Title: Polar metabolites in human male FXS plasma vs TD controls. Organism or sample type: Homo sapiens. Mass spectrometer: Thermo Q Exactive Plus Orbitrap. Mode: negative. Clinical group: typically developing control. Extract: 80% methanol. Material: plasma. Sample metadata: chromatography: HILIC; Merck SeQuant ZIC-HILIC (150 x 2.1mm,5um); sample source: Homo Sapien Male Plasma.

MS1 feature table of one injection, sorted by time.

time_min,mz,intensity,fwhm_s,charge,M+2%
10.86,175.936,6.2e5,9,1,-
10.86,176.933,6.2e5,9,-,-
10.86,97.958,6.0e5,12,-,-
10.86,291.084,5.3e5,9,1,-
10.86,389.051,3.0e5,8,1,-
10.86,125.034,2.5e5,14,-,-
10.86,156.926,2.5e5,7,-,-
10.86,122.975,2.1e5,9,-,-
10.86,94.003,1.9e5,7,-,-
10.86,176.916,1.4e5,7,-,-
10.86,94.976,1.4e5,10,-,-
10.86,152.917,1.2e5,14,-,-
10.86,218.905,1.1e5,12,-,-
10.86,140.045,1.1e5,6,-,-
10.86,167.057,8.7e4,7,-,-
10.86,201.089,8.0e4,6,-,-
10.86,456.808,6.9e4,10,-,-
10.86,236.883,1.1e5,7,-,-
10.88,196.923,7.1e5,9,-,-
10.88,87.007,6.9e5,58,-,-
10.88,118.941,3.5e5,16,-,-
10.88,254.982,1.9e5,12,1,-
10.88,195.926,1.5e5,7,-,-
10.88,196.931,1.4e5,7,-,-
10.88,254.894,7.4e4,7,-,-
10.88,314.863,1.4e5,7,1,18
10.90,336.859,2.2e5,10,-,-
10.90,96.964,1.3e5,10,-,-
10.90,136.939,1.1e5,6,-,-
10.90,164.071,7.0e4,19,-,-
10.93,78.958,3.0e5,6,-,-
10.93,216.981,1.3e5,17,-,-
10.93,238.891,1.0e5,14,-,-
10.95,294.994,6.0e5,10,1,4
10.95,293.997,1.9e5,10,-,-
10.96,371.975,2.6e5,6,-,-
10.98,147.029,3.3e5,20,-,-
10.98,450.949,1.4e5,4,1,-
10.98,130.997,1.1e5,9,-,-
10.98,154.998,7.4e4,12,-,-
10.98,250.987,7.2e4,9,-,-
10.98,502.930,2.5e5,6,1,24
11.00,189.040,7.4e4,10,-,-
11.02,96.968,5.2e5,14,-,-
11.02,78.958,3.7e5,19,-,-
11.02,234.914,1.1e5,29,-,-
11.02,252.924,8.6e4,29,-,-
11.02,336.899,7.9e4,88,-,-
11.02,191.005,7.1e4,7,-,-
11.02,158.126,7.1e4,26,-,-
11.07,75.007,5.8e5,7,-,-
11.07,230.999,7.4e4,12,-,-
11.10,237.091,2.3e5,6,-,-
11.10,174.946,2.0e5,200,-,-
11.12,78.965,2.9e5,17,-,-
11.12,175.024,1.1e5,14,-,-
11.12,158.071,6.9e4,9,-,-
11.14,133.051,4.4e5,10,-,-
11.14,94.992,2.5e5,6,-,-
11.14,94.976,1.6e5,9,-,-
11.14,172.949,9.0e4,10,-,-
11.14,199.073,8.4e4,6,-,-
11.14,182.046,6.8e4,6,-,-
11.14,153.030,6.6e4,12,-,-
11.17,148.051,8.2e5,14,-,-
11.17,165.066,7.0e4,55,-,-
11.17,162.959,6.5e4,100,-,-
11.19,172.969,1.1e5,33,-,-
11.19,209.934,7.4e4,84,-,-
11.22,74.992,1.8e5,13,-,-
11.24,94.992,3.0e5,6,-,-
11.24,172.950,9.0e4,13,-,-
11.24,94.984,6.7e4,16,-,-
11.26,134.035,7.7e5,14,-,-
11.26,133.051,7.1e5,14,-,-
11.26,93.008,4.2e5,35,-,-
11.26,172.062,3.3e5,39,-,-
11.26,119.024,3.3e5,25,-,-
11.26,202.073,3.2e5,26,-,-
11.26,144.056,3.1e5,25,-,-
11.26,146.035,2.9e5,27,-,-
11.26,173.046,2.9e5,36,-,-
11.26,177.077,2.8e5,25,-,-
11.26,116.024,2.7e5,25,-,-
11.26,133.040,2.6e5,26,-,-
11.26,173.082,2.3e5,35,-,-
11.26,164.046,2.2e5,14,-,-
11.26,213.089,1.9e5,26,-,-
11.26,152.045,1.8e5,13,-,-
11.26,199.062,1.6e5,23,-,-
11.26,160.062,1.6e5,19,-,-
11.26,200.094,1.6e5,25,-,-
11.26,212.094,1.5e5,22,-,-
11.26,200.057,1.4e5,33,-,-
11.26,169.051,1.4e5,17,-,-
11.26,205.072,1.4e5,22,-,-
11.26,156.056,1.4e5,27,-,-
11.26,211.073,1.3e5,23,-,-
11.26,96.055,1.3e5,25,-,-
11.26,199.073,1.3e5,26,-,-
